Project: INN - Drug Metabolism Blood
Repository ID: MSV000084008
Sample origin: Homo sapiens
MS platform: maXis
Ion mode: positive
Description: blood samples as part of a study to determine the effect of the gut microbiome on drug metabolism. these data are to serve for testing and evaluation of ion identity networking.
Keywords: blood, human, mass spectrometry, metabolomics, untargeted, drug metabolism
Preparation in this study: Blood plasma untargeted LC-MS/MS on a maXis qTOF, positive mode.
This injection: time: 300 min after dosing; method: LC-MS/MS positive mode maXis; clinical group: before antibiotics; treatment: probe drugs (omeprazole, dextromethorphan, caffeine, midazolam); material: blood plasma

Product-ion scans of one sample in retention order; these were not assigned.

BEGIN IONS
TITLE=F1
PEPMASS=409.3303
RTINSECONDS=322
82.0239 9
103.0265 10
163.1034 10
177.1596 10
210.0405 10
229.9463 10
275.1632 8
276.9160 9
289.2545 8
389.3166 8
391.3256 8
407.2697 14
407.3164 14
409.3293 100
END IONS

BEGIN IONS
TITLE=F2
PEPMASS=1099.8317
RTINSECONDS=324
433.3394 3
491.3661 4
559.3853 5
560.3995 5
561.4111 100
562.4183 22
563.4232 20
564.3658 3
579.3979 4
595.3567 3
631.4394 3
633.4684 12
634.4747 4
636.4749 4
END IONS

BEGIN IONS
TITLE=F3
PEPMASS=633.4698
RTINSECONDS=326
279.2328 2
301.2105 5
331.2035 2
337.2339 3
340.2538 2
353.2290 4
514.3616 2
515.3367 2
606.3781 2
613.4393 4
615.4611 4
630.4428 8
631.4548 63
633.4716 100
END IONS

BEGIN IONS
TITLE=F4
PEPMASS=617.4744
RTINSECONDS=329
282.2475 2
299.1707 2
299.2579 4
300.2678 2
331.9525 2
337.2373 2
421.0108 2
540.0015 9
585.2365 2
599.4519 4
600.4761 3
614.4476 25
615.4565 100
617.4764 81
END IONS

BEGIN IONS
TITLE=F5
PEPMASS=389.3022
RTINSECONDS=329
109.0995 4
181.0802 7
277.1528 4
279.2378 7
283.2664 8
291.9799 9
325.8118 6
387.2237 10
389.3018 100
END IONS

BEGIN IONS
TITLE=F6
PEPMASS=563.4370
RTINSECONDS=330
181.1594 2
247.1644 10
281.2934 3
282.2777 4
283.1830 3
310.3057 4
327.3337 5
338.2373 2
339.2497 100
340.2548 18
341.2523 4
560.4034 3
560.4750 2
561.4122 20
END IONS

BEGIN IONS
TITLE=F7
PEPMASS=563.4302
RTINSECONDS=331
247.1698 2
282.2870 1
283.1904 4
299.3062 2
310.3098 2
327.3333 2
339.2508 37
340.2538 8
341.2594 2
341.3096 1
529.4169 1
547.4402 1
561.4128 9
563.4296 100
END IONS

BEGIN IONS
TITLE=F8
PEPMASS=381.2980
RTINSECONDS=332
75.0285 7
107.0835 6
155.1440 5
165.0868 5
186.0168 6
230.0290 5
254.2591 8
297.2852 5
360.2578 6
363.3335 10
379.1786 7
379.2708 6
379.3660 7
381.2990 100
END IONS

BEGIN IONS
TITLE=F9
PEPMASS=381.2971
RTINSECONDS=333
123.0762 6
186.1455 6
199.0048 4
212.1538 13
234.9401 6
265.0880 7
267.0822 7
291.1232 9
308.9333 6
335.3372 8
338.3312 5
345.2861 6
379.2497 9
381.2996 100
END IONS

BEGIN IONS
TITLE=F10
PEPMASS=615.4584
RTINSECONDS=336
263.2372 2
281.2484 2
295.2244 2
296.2336 2
299.2542 3
300.2656 1
335.2199 2
337.2370 4
338.2420 1
361.2322 1
473.3665 1
613.3831 1
613.4457 22
615.4608 100
END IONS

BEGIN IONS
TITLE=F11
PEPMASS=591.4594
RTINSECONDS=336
279.2314 20
295.2279 12
339.2419 12
391.3699 8
539.4411 13
557.4548 24
573.4564 13
575.4659 60
576.4714 22
577.4792 13
588.5554 19
589.3853 8
589.4406 79
591.4601 100
END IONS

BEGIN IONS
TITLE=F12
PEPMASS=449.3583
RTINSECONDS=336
95.1053 8
175.1118 7
319.2632 8
395.3283 9
403.3628 16
405.3767 10
413.3553 18
415.3562 30
431.3527 23
432.3418 7
433.3732 14
447.3456 16
447.3843 8
449.3597 100
END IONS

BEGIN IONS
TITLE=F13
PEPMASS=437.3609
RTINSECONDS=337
137.1639 13
159.1185 13
197.1446 11
233.0105 11
281.2456 14
295.9364 14
321.2476 10
338.7855 13
363.3331 12
378.1690 18
419.3674 15
435.2172 15
435.3549 17
437.3636 100
END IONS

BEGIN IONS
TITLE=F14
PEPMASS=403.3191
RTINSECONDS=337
95.0844 5
120.1039 7
175.1499 5
186.0823 6
197.0800 6
229.9187 5
271.2079 7
279.2241 8
289.1066 5
321.2927 4
384.3437 8
398.4555 5
399.8649 6
403.3180 100
END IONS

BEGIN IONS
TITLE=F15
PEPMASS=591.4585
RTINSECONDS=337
279.2289 15
293.2498 10
295.2249 11
339.2438 10
389.3371 12
403.3565 8
557.4523 22
558.4539 8
575.4703 40
576.4722 9
577.4756 8
588.5528 13
589.4412 43
591.4579 100
END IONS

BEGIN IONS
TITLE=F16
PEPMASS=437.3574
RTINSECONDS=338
123.0777 6
151.1136 6
153.1593 5
163.0719 7
165.9234 8
167.1420 6
187.1476 6
391.3342 8
392.3557 7
401.3417 5
403.3611 12
419.3475 8
435.3083 6
437.3609 100
END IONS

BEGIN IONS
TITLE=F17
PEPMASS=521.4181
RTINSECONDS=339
95.0870 16
179.1438 16
189.1118 19
205.1591 16
235.2477 17
245.1627 16
391.3483 24
391.3995 23
405.3844 21
467.3919 24
469.3947 17
503.4095 100
504.4147 29
519.3937 30
END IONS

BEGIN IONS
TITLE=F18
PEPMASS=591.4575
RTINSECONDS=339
169.1240 7
263.2364 8
277.2173 8
279.2289 13
339.2491 9
391.3534 10
403.3571 12
557.4489 12
575.4675 13
577.4783 10
588.5543 12
589.3798 7
589.4393 21
591.4590 100
END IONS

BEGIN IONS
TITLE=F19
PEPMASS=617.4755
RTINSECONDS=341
299.2550 2
335.2159 6
337.2350 8
338.2427 2
339.2484 4
340.2498 2
393.9756 2
456.0012 2
477.9853 4
540.0065 6
614.4528 4
615.4601 70
615.5837 2
617.4764 100
END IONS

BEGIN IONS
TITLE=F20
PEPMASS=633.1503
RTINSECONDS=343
299.0924 6
299.2590 5
355.0715 11
357.0753 7
371.1086 4
372.0895 4
373.0971 9
416.3437 4
595.4312 4
629.4415 4
630.4846 5
631.3654 4
631.4484 17
633.1509 100
END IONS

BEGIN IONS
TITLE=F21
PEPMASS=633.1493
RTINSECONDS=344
200.0947 7
225.0344 8
267.0969 7
300.0656 7
331.1097 13
332.1028 8
373.1021 7
617.4700 7
629.4245 7
630.2443 8
630.4249 7
631.2463 8
631.4548 17
633.1533 100
END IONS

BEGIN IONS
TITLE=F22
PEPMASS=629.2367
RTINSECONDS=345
283.1068 13
285.0069 7
299.1385 11
331.1033 100
332.0991 33
343.1015 43
344.1126 8
355.0694 14
356.0724 13
373.1021 12
393.1876 8
613.4786 7
627.4579 12
629.2303 50
END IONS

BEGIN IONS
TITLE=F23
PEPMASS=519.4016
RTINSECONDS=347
123.0768 7
237.1438 7
239.1605 70
240.1584 8
251.1552 8
303.2235 7
305.2568 10
357.3460 7
390.3757 8
503.4022 13
505.4190 12
516.1728 11
517.3940 19
519.4005 100
END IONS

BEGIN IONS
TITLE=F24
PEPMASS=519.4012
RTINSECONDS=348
207.1219 9
207.1820 12
239.1606 100
263.2376 11
303.2277 41
391.3513 20
469.3895 11
476.3979 9
487.4214 9
503.4074 15
505.4214 17
517.4019 9
517.4577 10
519.3995 100
END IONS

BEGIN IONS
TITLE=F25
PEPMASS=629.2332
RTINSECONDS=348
189.0068 13
225.0412 7
299.1349 8
313.0883 11
326.8493 8
331.1014 100
332.1087 28
343.1008 26
344.1026 13
353.1937 7
373.1919 7
546.8427 8
627.4053 11
629.2318 57
END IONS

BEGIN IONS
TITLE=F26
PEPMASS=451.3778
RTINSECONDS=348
81.0698 11
115.0767 8
134.9996 7
139.1485 9
203.1361 11
277.2588 7
297.2825 9
323.2378 10
432.3543 8
433.4197 8
448.4043 8
449.3284 8
449.3614 19
451.3733 100
END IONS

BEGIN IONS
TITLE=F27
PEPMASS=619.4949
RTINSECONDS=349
337.2353 12
338.2392 2
339.2488 6
351.9605 1
477.9879 1
540.0044 4
616.4644 3
617.4753 100
619.4885 23
END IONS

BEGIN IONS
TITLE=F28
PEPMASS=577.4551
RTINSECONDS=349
245.2323 25
279.2294 34
293.2517 31
375.3643 19
389.3446 27
401.3408 24
403.3554 22
541.4630 38
557.4577 62
558.4529 36
559.4737 100
560.4763 51
561.4884 47
574.4454 56
END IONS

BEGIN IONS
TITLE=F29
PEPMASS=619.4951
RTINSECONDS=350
186.9639 1
337.2347 15
338.2402 3
339.2483 11
340.2520 2
477.9890 2
540.0099 2
558.0076 1
616.4625 3
617.3575 1
617.4760 100
619.4894 54
END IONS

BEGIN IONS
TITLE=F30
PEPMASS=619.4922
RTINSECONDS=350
335.2194 1
337.2326 13
338.2392 3
339.2501 23
340.2517 4
351.9590 2
413.9797 2
475.9944 1
477.9902 2
540.0054 5
558.0167 1
616.4602 4
617.4749 100
619.4915 74
END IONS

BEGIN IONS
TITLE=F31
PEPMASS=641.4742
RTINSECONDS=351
132.8556 10
136.0505 10
359.2173 20
361.2328 60
397.0990 11
445.8159 10
495.2607 10
521.3517 13
532.2558 15
535.2933 11
552.8051 11
575.0070 11
639.4593 98
641.4678 100
END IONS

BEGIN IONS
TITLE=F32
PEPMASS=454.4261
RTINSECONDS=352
125.1325 6
138.1238 9
166.1235 14
167.1214 6
184.1328 59
270.3146 35
271.3151 9
405.3779 6
408.4162 9
413.2627 28
436.4160 100
437.4168 28
451.3749 9
454.4284 69
END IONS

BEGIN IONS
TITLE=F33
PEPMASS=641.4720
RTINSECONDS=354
161.0196 4
181.0748 4
228.0576 4
242.8465 5
243.8477 5
271.0875 4
298.2461 5
316.8537 4
359.2171 8
361.2301 68
362.2356 11
639.4139 5
639.4650 24
641.4731 100
END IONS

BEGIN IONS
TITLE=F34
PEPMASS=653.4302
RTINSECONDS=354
281.2425 12
371.1731 24
372.1777 12
373.1881 32
375.1922 12
389.1814 13
391.1970 100
392.2019 35
393.1957 45
395.2117 18
615.4534 14
619.4323 16
651.4177 26
653.4319 42
END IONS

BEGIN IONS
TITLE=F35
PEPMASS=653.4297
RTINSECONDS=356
263.2386 5
281.2523 7
371.1729 15
373.1950 26
375.1795 6
376.1781 7
390.1845 9
391.1982 100
392.2072 11
393.1960 28
394.2026 6
615.4606 6
651.4229 11
653.4206 14
END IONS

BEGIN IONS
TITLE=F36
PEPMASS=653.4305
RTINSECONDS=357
291.0719 12
299.2546 13
372.1707 12
373.1933 43
375.1891 9
389.1872 14
391.1960 100
392.2038 13
393.1912 34
394.1968 18
615.4469 15
617.4146 12
651.4312 9
653.4306 41
END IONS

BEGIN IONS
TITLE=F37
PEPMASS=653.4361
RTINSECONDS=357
281.2525 14
299.2596 13
371.1721 16
373.1910 26
375.1798 9
389.1819 13
391.1981 100
392.1993 20
393.1949 32
589.2711 6
615.4595 10
621.4474 6
651.4157 15
653.4267 48
END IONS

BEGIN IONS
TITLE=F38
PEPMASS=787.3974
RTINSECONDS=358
191.0929 4
339.2486 11
340.2485 5
417.7384 4
617.4688 13
619.4904 100
620.4943 50
621.3795 5
621.4959 6
641.4598 8
642.4725 5
663.4630 6
725.3710 4
733.1560 5
END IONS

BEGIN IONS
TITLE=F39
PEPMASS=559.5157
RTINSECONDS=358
83.0853 4
163.1489 5
189.1571 4
209.0122 3
235.1600 3
397.0479 3
405.3708 3
417.3648 4
471.6543 4
539.3927 4
543.4752 5
545.4599 4
557.3771 4
559.5195 100
END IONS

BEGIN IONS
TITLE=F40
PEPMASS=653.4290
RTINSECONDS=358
299.2608 12
354.1673 8
371.1688 19
373.1846 20
374.1917 17
375.1800 19
389.1931 8
390.1925 14
391.1976 100
392.1971 24
393.1951 52
615.4591 12
651.4084 12
653.4219 42
END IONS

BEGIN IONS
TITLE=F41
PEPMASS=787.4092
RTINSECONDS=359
339.2540 26
340.2511 6
416.7246 5
457.2089 5
525.3101 5
615.6179 5
617.4869 24
619.4857 100
620.4944 53
621.4908 14
637.4521 5
663.4675 7
680.1924 6
784.2057 5
END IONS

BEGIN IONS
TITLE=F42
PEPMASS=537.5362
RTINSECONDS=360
243.1799 4
281.2949 54
282.2787 100
283.2856 26
284.2840 4
299.3062 83
300.3061 7
301.3067 8
327.3413 4
371.1699 4
489.7959 4
520.4808 4
534.0391 5
537.5364 95
END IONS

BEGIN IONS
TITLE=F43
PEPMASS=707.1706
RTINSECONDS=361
149.0417 6
223.0593 5
224.0609 6
251.1260 5
283.0299 8
300.0624 5
301.0539 5
329.0263 4
356.0667 5
357.0674 5
521.1531 6
619.4812 4
703.5298 5
707.1665 100
END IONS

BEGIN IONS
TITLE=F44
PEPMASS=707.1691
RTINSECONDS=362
207.0366 3
224.0586 3
225.0374 3
301.0621 3
356.0736 3
357.0737 2
358.0739 3
371.1020 5
372.0994 6
373.0973 6
376.0968 2
431.0835 4
641.4655 2
707.1682 100
END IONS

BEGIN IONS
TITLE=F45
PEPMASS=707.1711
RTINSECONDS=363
151.0366 2
230.9821 2
299.0766 5
331.2175 2
355.0738 6
356.0738 3
359.0346 2
371.0906 4
373.0969 5
429.0771 2
446.1332 2
566.3931 2
705.4419 3
707.1664 100
END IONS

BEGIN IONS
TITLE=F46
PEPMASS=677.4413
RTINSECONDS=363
173.9907 7
191.0158 8
265.1934 8
337.9490 7
359.9293 7
361.2315 33
393.1524 8
521.3777 8
623.4575 9
633.4008 7
639.4464 9
641.4750 100
642.4724 38
643.4837 20
END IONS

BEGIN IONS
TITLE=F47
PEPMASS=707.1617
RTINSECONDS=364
115.0718 5
123.8938 6
265.0202 5
301.9870 5
304.0864 6
308.7041 5
381.2982 5
393.1798 5
425.1485 5
447.2941 5
453.7288 5
590.0300 5
705.5678 5
707.1642 100
END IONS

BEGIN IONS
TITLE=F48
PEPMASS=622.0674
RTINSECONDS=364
289.9439 4
339.2496 22
340.2533 6
393.9706 6
475.9896 5
477.0045 2
540.0107 9
558.0015 3
603.4427 2
619.4915 100
620.4916 43
END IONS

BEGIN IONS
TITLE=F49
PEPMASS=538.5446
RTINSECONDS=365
135.0011 2
216.9233 2
254.2542 1
254.8185 2
281.2939 26
282.2789 100
283.2830 13
284.2902 3
299.3069 46
300.3086 14
310.3191 3
489.8134 2
519.5276 2
520.5211 1
END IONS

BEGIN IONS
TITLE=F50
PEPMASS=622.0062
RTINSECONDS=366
232.9214 7
267.9384 5
289.9400 5
331.9507 6
339.2532 28
340.2550 6
413.9747 5
455.9826 8
476.0006 5
477.9886 9
540.0046 17
558.0141 6
619.4919 100
620.4939 38
END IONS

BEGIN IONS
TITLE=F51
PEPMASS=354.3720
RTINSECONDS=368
80.9437 10
94.0141 12
142.9810 8
198.1747 9
215.1839 8
239.8959 8
257.0603 11
284.2949 16
285.8139 9
295.0803 8
309.3841 10
322.2084 10
334.9492 8
354.3741 100
END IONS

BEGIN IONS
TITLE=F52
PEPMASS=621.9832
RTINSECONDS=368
185.9516 9
274.9282 10
289.9420 12
331.9547 9
339.2506 20
340.2513 14
393.9726 18
415.9641 12
475.9827 11
540.0100 53
540.9985 13
558.0172 23
618.4528 13
619.4882 100
END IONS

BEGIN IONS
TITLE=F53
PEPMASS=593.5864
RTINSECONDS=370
97.0962 10
171.1010 11
181.0133 9
254.8309 14
277.9150 10
310.3137 47
311.3077 16
327.3363 39
337.2357 18
559.4716 17
590.4434 13
591.2441 10
591.3882 15
591.4595 100
END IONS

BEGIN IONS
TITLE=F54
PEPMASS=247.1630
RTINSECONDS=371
80.9440 9
107.9661 5
123.9796 4
124.0868 100
125.0916 20
148.0862 4
END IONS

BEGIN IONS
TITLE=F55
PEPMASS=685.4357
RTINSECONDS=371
126.0845 9
158.9618 7
189.0099 8
190.9010 17
247.1619 8
284.8175 8
325.1635 9
329.8204 7
353.2674 12
420.2521 12
429.0810 10
651.4065 8
671.1702 8
685.4378 100
END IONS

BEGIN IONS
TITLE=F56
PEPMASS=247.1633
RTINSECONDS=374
80.9466 10
124.0859 100
125.0879 9
188.1442 4
189.1120 5
206.1420 5
211.8932 5
222.8656 5
235.8913 5
247.1667 17
END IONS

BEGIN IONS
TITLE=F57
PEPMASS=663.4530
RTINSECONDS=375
300.8789 8
383.1389 22
439.2080 12
440.2093 8
495.2649 83
496.2604 21
498.2780 8
551.3298 39
552.3323 21
553.3369 9
607.3893 97
608.3955 32
609.3980 7
663.4561 100
END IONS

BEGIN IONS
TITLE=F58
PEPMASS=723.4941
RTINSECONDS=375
210.8249 3
340.8505 3
489.9112 3
495.2678 3
551.3284 5
607.3891 6
608.3974 3
663.4500 16
664.4420 4
664.4647 4
665.4623 3
685.4371 100
686.4357 30
687.4421 7
END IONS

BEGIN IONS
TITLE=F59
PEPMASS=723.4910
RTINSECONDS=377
495.2701 4
496.2654 3
551.3249 4
553.3323 2
607.3878 5
608.3946 4
663.4504 12
664.4531 3
665.4451 2
685.3582 2
685.4359 100
686.4398 17
687.4303 4
703.4390 2
END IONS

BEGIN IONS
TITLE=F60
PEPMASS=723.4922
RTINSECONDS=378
148.9862 2
440.2153 2
495.2753 2
496.2771 2
551.3318 5
607.3911 5
663.4593 16
664.4647 4
685.4397 100
686.3444 2
686.4413 36
687.3349 2
687.4372 4
703.4382 3
END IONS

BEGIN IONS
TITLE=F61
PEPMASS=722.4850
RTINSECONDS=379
119.0857 2
439.2011 4
495.2704 6
496.2708 8
551.3163 3
552.3334 5
607.3964 6
608.4044 4
663.4547 27
664.4637 10
665.4672 3
685.4355 100
686.4427 25
687.4297 3
END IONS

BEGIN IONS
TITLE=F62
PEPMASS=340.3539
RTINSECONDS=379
86.0668 45
97.1003 29
135.1064 30
149.1019 28
161.1069 30
193.1037 41
202.9010 40
209.2374 28
227.1098 35
231.9849 28
249.0636 30
271.0442 37
283.2831 37
338.3400 100
END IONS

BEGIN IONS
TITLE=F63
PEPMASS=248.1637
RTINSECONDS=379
80.9462 19
82.9417 3
103.9735 3
107.9642 2
124.0864 100
126.0946 3
165.1119 4
180.9226 3
188.0410 4
189.1245 4
206.1410 2
221.9209 4
230.1417 3
246.2356 3
END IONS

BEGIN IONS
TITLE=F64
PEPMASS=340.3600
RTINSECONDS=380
83.0839 10
109.1008 7
123.1137 15
138.9095 8
140.0716 10
184.8881 26
196.8650 7
212.2042 7
226.1590 8
254.8240 11
291.0934 10
338.2804 8
338.3374 25
340.3558 100
END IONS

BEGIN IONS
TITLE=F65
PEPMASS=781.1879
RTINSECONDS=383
115.9245 4
116.1102 4
140.9028 4
167.0526 4
286.0042 4
341.0154 5
356.0674 5
359.1060 4
371.1040 7
372.1054 5
432.0840 4
545.4047 4
609.3204 4
781.1914 100
END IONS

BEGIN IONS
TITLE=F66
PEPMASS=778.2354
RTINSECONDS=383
223.0598 43
281.0533 15
297.0844 20
299.0583 23
300.8575 22
341.0137 40
343.0117 27
355.0632 32
356.0699 27
371.1034 100
372.0934 22
373.1013 23
429.0900 24
430.0743 23
END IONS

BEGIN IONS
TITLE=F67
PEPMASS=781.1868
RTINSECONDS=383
187.0635 3
300.0599 5
355.0697 5
357.0636 3
361.0166 5
371.0992 10
372.0965 8
373.0976 9
431.0898 4
466.9453 3
505.1095 4
721.3876 4
777.5539 3
781.1872 100
END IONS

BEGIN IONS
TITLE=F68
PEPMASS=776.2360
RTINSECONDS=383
223.0662 39
224.0648 40
281.0521 25
299.0659 15
341.0289 21
355.0692 100
356.0764 52
371.1045 60
372.1077 65
373.1026 20
429.0833 43
445.1285 17
504.1129 24
505.0895 17
END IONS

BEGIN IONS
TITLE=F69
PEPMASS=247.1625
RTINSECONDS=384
80.9460 9
124.0867 100
125.0884 8
126.0862 6
165.1090 7
189.1100 11
206.1381 14
213.0055 4
236.8949 4
247.1655 18
END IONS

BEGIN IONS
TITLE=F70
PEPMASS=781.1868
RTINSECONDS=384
223.0673 5
301.0740 4
355.0656 6
360.0320 4
371.0988 5
372.1024 10
373.1023 4
397.8165 4
442.7098 4
446.1248 5
447.1186 9
503.1139 4
605.6180 4
781.1890 100
END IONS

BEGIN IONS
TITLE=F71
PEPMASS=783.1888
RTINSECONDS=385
125.0856 8
222.9777 6
226.9567 9
284.8108 12
358.0726 7
370.9499 5
400.7370 6
501.1323 6
542.6123 7
550.9435 5
700.9788 6
781.1152 11
781.1844 95
783.1852 100
END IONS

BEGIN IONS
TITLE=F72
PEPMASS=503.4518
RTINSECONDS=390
80.9471 18
101.0588 18
189.1214 13
189.9458 12
241.0336 11
268.8421 9
278.0063 11
315.0077 9
315.1952 9
361.2275 12
400.7206 10
439.0699 15
501.3430 18
503.4499 100
END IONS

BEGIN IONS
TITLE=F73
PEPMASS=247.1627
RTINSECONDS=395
80.9456 3
113.9597 3
118.9670 2
124.0862 100
125.0897 18
148.0859 3
163.9612 2
165.1153 3
END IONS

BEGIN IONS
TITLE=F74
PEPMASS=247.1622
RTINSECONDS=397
80.9458 12
82.9446 4
124.0865 100
125.0891 18
158.9805 4
162.9056 5
165.1178 8
166.1018 4
189.1044 5
206.1400 4
223.0098 4
232.8546 4
241.8736 4
247.1638 24
END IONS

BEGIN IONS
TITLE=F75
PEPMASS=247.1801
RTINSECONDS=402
90.9759 8
120.9881 5
124.0857 100
129.9423 7
148.0849 13
189.1132 5
206.1346 5
END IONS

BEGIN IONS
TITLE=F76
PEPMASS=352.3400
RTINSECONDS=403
75.0249 16
107.9651 16
147.1171 14
175.0387 12
192.9227 15
216.9220 14
284.8216 12
291.1663 19
311.3177 17
327.2801 13
329.2462 12
329.3249 100
330.3400 21
352.3399 23
END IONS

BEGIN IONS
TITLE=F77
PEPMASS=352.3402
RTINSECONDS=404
75.0262 30
85.0439 15
93.0383 12
125.1340 11
133.1041 16
157.1298 12
188.1102 10
215.1022 11
231.1481 13
311.3117 10
327.3004 22
329.3274 100
330.3297 12
352.3395 66
END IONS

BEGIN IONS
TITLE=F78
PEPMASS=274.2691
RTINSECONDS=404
229.0699 84
253.9932 100
255.2507 50
END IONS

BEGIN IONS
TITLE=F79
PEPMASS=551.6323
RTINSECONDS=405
80.9445 17
98.9183 11
138.9074 12
140.9051 20
156.0401 10
186.0266 11
196.8690 14
242.8499 13
256.8234 11
280.2718 11
319.0128 11
332.8468 12
549.8569 14
551.6369 100
END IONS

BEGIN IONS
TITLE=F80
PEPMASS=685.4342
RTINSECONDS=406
82.9421 6
178.8831 6
181.1120 6
233.9099 6
286.0977 6
331.9610 7
353.2712 6
478.8474 7
513.0178 8
514.9457 7
572.5834 9
683.4189 6
683.4736 9
685.4442 100
END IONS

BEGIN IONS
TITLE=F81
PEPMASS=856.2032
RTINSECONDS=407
138.9052 11
181.0128 12
297.0778 15
342.0149 18
356.0752 34
358.0500 13
371.0999 19
374.0972 16
493.7083 14
522.1249 12
530.8710 11
599.7441 14
600.6603 13
856.2111 100
END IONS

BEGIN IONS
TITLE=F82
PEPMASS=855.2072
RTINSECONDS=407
225.0467 7
283.0469 6
342.7723 7
355.0677 17
356.0741 25
357.0695 20
361.0235 6
371.1060 13
372.0963 14
373.0982 7
431.0865 6
445.1331 15
447.1257 9
855.2098 100
END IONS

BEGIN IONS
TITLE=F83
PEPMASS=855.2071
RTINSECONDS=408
288.1638 10
292.9491 7
299.0762 13
355.0716 18
357.0595 11
371.0959 9
372.1013 8
373.1037 17
430.0908 8
431.0789 10
447.1094 13
590.7390 7
683.9755 7
855.2057 100
END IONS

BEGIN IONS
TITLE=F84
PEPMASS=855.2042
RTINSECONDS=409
162.9043 9
205.0213 10
274.8839 13
356.0680 11
360.0336 9
373.1074 14
417.9598 9
429.0847 16
466.4147 11
504.8374 10
517.6565 8
571.1464 9
661.7129 9
855.2045 100
END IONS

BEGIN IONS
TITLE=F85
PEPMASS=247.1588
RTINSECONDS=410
80.9469 19
107.0587 4
118.9564 4
124.0598 3
124.0869 100
125.0886 18
126.9767 6
148.0867 9
149.0875 4
165.1114 4
189.1071 4
191.0237 6
206.1359 9
247.1607 8
END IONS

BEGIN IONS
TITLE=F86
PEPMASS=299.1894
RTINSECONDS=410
80.9461 100
90.9756 87
158.9633 92
216.9181 71
246.0069 66
281.1066 92
END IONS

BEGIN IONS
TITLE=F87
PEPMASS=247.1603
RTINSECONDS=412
80.9462 8
124.0851 100
125.0888 10
129.9379 5
148.0864 9
162.9979 5
165.1153 4
189.1172 3
202.2134 4
202.9768 4
204.9802 4
206.1355 10
223.9724 4
247.1634 9
END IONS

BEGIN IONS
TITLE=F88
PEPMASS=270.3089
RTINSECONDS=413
80.9445 43
134.9972 69
186.2193 56
202.9888 51
231.9520 26
254.2453 100
255.2464 51
258.0823 30
END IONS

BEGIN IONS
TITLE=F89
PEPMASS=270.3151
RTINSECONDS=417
82.9488 8
172.1765 11
181.0853 6
203.0882 4
244.0910 4
255.1707 7
270.3170 100
END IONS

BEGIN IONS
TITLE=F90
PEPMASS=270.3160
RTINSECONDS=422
177.1301 5
186.2230 8
189.1652 9
248.9847 6
270.3185 100
END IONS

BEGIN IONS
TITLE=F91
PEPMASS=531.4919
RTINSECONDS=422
80.9446 10
139.0343 9
161.1381 9
175.0388 10
198.9816 11
226.9438 10
232.9363 13
331.0164 9
361.1288 10
361.1773 11
366.7748 10
367.8068 10
427.0043 10
531.4873 100
END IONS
